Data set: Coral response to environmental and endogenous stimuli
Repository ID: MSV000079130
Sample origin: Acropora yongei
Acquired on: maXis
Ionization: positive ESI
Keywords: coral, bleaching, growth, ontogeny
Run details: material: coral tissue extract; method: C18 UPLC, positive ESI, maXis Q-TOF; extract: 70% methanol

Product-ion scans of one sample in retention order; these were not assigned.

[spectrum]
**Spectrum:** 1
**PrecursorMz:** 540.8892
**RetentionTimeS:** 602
200.952=100 226.951=33 140.138=17 190.938=16 301.142=14 252.881=13 341.124=13 135.003=13
241.103=13 329.167=12

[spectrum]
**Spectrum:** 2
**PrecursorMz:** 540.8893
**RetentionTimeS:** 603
200.952=100 173.088=21 364.305=16 327.223=16 135.005=15 158.961=15 226.951=15 434.364=14
132.992=14 265.105=13

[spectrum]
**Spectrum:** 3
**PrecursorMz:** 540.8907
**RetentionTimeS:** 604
200.953=100 263.129=21 158.961=19 230.922=17 401.314=17 393.289=17 135.000=15 310.932=15
382.818=15 410.217=15

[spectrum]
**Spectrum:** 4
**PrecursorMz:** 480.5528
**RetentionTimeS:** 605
480.550=100 200.961=9 228.274=9 242.930=8 249.164=8 478.294=8 231.909=8 348.225=8
211.026=7 265.183=7

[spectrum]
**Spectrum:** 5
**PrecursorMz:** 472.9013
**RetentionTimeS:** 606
200.952=100 135.000=37 123.042=25 471.320=24 277.127=20 162.017=19 330.895=19 132.987=18
184.890=18 471.359=17

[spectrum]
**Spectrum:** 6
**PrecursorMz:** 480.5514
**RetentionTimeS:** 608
480.548=100 123.945=13 362.188=13 214.261=12 250.931=12 280.183=12 158.964=12 257.295=11
455.243=10 258.903=9

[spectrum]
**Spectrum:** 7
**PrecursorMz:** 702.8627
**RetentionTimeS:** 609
226.951=100 158.961=21 362.926=21 294.938=20 430.912=17 612.534=8 265.967=7 362.858=7
377.194=7 670.405=7

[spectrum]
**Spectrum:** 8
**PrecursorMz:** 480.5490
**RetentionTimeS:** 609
480.547=100 134.998=13 207.066=12 243.913=12 206.928=11 118.968=10 175.945=10 435.334=9
478.248=9 478.540=8

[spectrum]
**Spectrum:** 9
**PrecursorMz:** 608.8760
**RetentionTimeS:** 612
200.953=100 226.955=31 158.967=22 576.392=16 336.931=14 346.176=11 571.487=11 129.987=11
203.086=11 307.158=10

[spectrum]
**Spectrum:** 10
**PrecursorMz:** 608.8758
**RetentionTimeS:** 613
200.953=100 336.933=15 158.965=11 404.922=11 327.191=8 123.946=8 337.930=8 462.377=8
551.436=8 295.146=7

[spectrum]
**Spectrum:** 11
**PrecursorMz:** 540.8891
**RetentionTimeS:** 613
200.953=100 226.953=17 336.939=16 129.982=13 427.059=13 327.148=12 328.150=12 337.159=12
174.958=12 158.965=11

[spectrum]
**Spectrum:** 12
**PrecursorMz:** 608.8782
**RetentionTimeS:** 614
200.952=100 336.927=33 158.963=20 226.953=14 265.963=14 216.924=12 268.010=12 268.945=12
577.912=11 249.094=11

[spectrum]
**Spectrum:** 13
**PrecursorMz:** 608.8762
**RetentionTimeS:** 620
200.953=100 226.949=23 129.990=17 158.964=16 336.934=16 268.960=16 181.944=12 197.973=11
295.122=11 201.958=10

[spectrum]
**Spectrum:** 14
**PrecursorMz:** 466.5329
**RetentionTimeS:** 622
466.534=100 226.954=14 124.120=9 125.100=9 128.951=9 464.516=9 158.968=9 274.140=9
216.932=9 129.987=8

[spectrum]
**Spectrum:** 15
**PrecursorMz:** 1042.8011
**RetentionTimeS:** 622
226.953=100 566.887=55 634.873=49 702.845=36 362.928=34 770.848=27 430.915=26 455.133=24
265.968=20 200.956=18

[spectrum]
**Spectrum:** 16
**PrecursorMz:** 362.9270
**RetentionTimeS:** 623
158.963=100 90.975=32 123.082=25 240.063=18 182.112=16 226.956=16 230.066=16 332.217=15
250.159=14 179.143=13

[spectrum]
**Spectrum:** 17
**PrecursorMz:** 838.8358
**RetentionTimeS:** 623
430.911=100 226.951=73 362.927=73 498.897=35 566.885=34 294.939=31 415.067=18 481.575=16
332.021=15 352.897=14

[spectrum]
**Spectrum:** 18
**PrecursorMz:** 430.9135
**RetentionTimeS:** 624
158.964=100 226.948=44 137.059=15 227.948=14 368.220=12 294.923=11 90.976=11 200.949=11
203.133=11 197.072=10

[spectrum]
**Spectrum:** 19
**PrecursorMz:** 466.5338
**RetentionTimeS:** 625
466.530=100 132.987=10 464.775=10 218.939=10 158.963=9 147.005=9 270.989=9 271.317=9
209.078=8 202.954=8

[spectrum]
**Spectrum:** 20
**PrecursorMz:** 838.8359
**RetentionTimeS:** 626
430.914=100 362.925=96 226.951=59 158.967=13 498.908=13 263.119=13 566.891=13 129.992=12
431.923=12 399.322=12

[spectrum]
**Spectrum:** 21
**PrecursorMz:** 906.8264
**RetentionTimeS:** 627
430.915=100 362.924=83 498.897=44 226.954=43 158.966=23 566.884=22 634.880=19 364.945=14
431.915=14 365.162=14

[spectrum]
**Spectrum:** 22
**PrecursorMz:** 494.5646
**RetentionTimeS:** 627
494.570=100 492.553=15 173.083=13 428.805=12 222.901=11 394.305=11 193.081=11 197.973=11
381.299=11 460.300=11

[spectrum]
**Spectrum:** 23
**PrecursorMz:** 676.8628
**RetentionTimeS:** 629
404.915=100 336.930=62 226.952=40 472.908=33 243.939=29 650.875=29 200.954=22 333.934=22
366.166=20 406.932=18

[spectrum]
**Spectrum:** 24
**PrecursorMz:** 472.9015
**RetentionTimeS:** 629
200.953=100 471.343=34 336.928=33 158.963=27 336.934=21 470.247=17 227.014=17 246.005=16
226.950=16 270.979=15

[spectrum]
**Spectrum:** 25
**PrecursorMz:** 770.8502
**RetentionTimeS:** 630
226.954=100 362.930=69 430.916=51 294.940=19 498.902=12 158.964=12 363.929=12 336.931=10
400.223=10 431.182=10

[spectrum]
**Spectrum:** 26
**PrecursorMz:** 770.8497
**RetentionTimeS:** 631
226.953=100 362.928=40 430.917=38 498.912=13 294.942=11 232.135=8 310.913=7 396.910=7
705.826=6 301.203=6

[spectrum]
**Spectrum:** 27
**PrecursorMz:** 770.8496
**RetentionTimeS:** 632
226.954=100 362.932=53 430.913=30 294.940=15 496.158=9 566.883=8 158.966=8 200.948=8
632.172=8 685.632=8

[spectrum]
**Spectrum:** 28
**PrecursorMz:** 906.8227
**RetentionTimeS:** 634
430.916=100 498.902=88 226.953=55 566.887=38 431.920=29 362.930=28 363.934=25 702.879=25
472.926=24 228.964=23

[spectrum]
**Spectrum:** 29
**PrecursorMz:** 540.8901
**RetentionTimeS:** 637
200.955=100 226.954=48 158.963=39 134.999=36 440.271=20 497.296=18 510.335=17 201.957=17
336.931=17 361.285=16

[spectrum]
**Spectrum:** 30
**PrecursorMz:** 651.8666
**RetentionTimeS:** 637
226.952=100 243.943=56 158.966=37 338.938=17 228.964=16 310.937=16 335.069=15 320.858=15
430.905=15 244.970=15

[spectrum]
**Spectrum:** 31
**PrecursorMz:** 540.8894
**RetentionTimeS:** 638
200.954=100 135.003=26 226.951=23 158.962=19 200.800=13 268.963=13 224.970=13 404.294=12
216.927=12 162.946=12

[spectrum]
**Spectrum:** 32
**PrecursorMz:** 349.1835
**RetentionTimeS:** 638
349.186=100 315.159=21 213.014=15 253.233=14 139.076=14

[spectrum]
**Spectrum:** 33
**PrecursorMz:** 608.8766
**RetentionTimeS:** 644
200.954=100 336.932=87 404.921=56 270.983=40 265.967=39 226.953=29 113.011=25 605.415=25
362.936=22 472.909=21

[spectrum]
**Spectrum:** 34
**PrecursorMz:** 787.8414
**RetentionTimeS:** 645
226.955=100 362.930=61 447.901=57 158.962=37 446.920=36 310.931=35 446.885=26 379.922=22
311.932=21 268.944=21

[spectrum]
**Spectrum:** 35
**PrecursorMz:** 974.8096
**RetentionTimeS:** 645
566.885=100 226.950=68 362.918=55 430.914=42 498.912=42 326.224=26 494.573=26 397.230=22
556.846=21 702.882=21

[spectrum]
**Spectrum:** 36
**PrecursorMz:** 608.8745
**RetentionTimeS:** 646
200.952=100 226.953=22 270.986=19 158.962=14 410.838=13 268.868=10 265.118=10 309.016=10
545.404=10 437.298=10

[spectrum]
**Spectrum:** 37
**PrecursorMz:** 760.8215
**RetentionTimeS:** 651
226.954=100 352.896=51 294.946=33 285.930=30 430.913=26 336.924=26 494.564=25 420.885=23
490.237=21 421.908=19

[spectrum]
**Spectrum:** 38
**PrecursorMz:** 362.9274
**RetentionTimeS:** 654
158.965=100 179.142=46 226.949=37 227.962=33 232.079=33 159.965=32 186.121=30 90.980=29
219.107=27 270.244=25

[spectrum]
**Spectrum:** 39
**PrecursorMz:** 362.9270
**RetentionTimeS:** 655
158.966=100 226.955=53 228.044=14 205.033=13 230.059=12 243.060=12 161.054=11 242.053=11
149.123=11 90.979=10

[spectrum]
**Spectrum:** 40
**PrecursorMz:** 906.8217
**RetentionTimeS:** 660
430.916=100 362.925=51 226.953=44 498.906=41 566.888=30 336.939=17 294.937=17 158.966=14
360.016=13 567.901=12

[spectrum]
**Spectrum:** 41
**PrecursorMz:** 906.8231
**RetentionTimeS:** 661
430.913=100 566.883=72 362.931=62 498.905=53 226.953=52 294.938=31 431.923=26 702.871=21
634.871=19 325.072=14

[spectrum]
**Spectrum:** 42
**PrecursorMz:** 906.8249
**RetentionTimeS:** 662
430.917=100 226.952=65 498.901=55 362.928=49 634.878=36 158.965=23 566.901=22 224.947=19
570.798=14 363.938=14

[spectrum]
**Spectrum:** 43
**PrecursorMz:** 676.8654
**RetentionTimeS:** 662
336.931=100 404.911=42 265.966=35 226.951=32 200.956=31 158.961=21 430.905=21 270.983=20
132.992=15 130.983=14

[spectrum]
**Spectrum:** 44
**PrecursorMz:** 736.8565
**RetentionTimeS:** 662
226.953=100 345.205=33 362.922=32 430.916=31 355.231=27 446.895=26 263.124=22 244.929=21
358.243=21 158.965=21

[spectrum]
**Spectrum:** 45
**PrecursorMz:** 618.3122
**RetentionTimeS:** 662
523.224=100 521.224=94 522.230=56 333.071=55 317.055=35 226.954=28 315.055=24 200.952=21
579.298=21 334.072=18

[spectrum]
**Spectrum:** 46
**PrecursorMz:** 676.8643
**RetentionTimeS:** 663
336.930=100 404.916=71 200.951=54 540.894=51 226.956=37 472.902=33 673.571=23 430.915=22
242.926=19 201.955=19

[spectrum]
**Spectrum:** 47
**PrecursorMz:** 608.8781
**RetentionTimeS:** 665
200.953=100 226.949=37 336.929=35 202.959=19 269.131=14 379.920=13 404.928=12 263.903=12
606.411=12 569.477=11

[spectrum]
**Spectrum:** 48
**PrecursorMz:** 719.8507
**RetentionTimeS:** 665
226.951=100 158.960=39 243.941=35 310.918=14 378.914=14 193.066=13 200.953=13 135.010=13
295.159=12 181.077=12

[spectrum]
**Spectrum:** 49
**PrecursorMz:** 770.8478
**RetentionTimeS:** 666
226.953=100 362.926=56 430.914=44 294.940=37 158.966=13 498.900=10 702.868=9 431.911=8
200.953=8 216.929=7

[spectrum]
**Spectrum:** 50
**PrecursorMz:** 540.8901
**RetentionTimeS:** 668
200.953=100 226.950=27 265.957=24 270.981=22 268.927=16 336.931=16 409.210=15 158.968=14
539.365=14 202.955=13

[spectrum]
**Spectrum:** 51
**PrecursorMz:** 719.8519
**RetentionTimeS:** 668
226.952=100 242.932=38 378.905=32 200.951=24 359.871=23 125.045=22 270.194=22 540.917=21
158.962=20 174.955=20

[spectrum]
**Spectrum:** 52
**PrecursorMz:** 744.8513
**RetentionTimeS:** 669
472.904=100 336.926=72 404.913=63 498.910=56 469.926=52 226.950=52 401.930=43 540.887=38
608.873=34 401.936=33

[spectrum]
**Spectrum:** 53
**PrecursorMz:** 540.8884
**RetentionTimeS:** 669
200.954=100 226.949=54 158.964=17 224.107=16 227.952=16 508.302=15 251.136=14 198.996=14
274.958=14 366.892=14

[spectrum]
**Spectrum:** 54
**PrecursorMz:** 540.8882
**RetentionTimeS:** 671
200.952=100 252.889=15 158.961=14 462.845=12 201.219=12 447.278=11 263.134=11 270.975=11
166.095=10 298.907=10

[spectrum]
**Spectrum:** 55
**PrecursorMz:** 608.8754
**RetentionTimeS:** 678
200.954=100 226.951=24 158.966=20 336.929=17 120.990=11 216.915=11 358.988=11 199.016=10
607.303=10 270.973=10

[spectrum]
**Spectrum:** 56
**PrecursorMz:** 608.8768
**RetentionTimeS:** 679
200.952=100 336.926=32 404.915=28 265.960=24 158.965=20 268.939=16 393.268=14 339.967=13
576.377=13 447.898=13

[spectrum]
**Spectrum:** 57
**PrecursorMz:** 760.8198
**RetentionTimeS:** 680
226.950=100 430.919=39 488.886=32 352.899=31 421.899=30 200.966=28 422.884=27 489.888=27
353.904=21 420.883=20

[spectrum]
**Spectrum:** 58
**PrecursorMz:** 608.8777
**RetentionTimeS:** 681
200.953=100 336.927=42 226.955=22 606.425=20 201.954=18 158.962=17 270.977=14 294.933=14
130.159=13 175.039=13

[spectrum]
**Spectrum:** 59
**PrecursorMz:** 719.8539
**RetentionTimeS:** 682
226.949=100 310.923=32 242.925=23 311.927=23 362.928=18 324.933=17 656.433=16 276.931=15
308.896=15 239.125=15

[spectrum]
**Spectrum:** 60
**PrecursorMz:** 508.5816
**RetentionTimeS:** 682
508.582=100 162.935=23 360.157=23 164.081=21 158.961=20 438.246=19 327.086=19 222.962=18
226.951=18 230.924=18
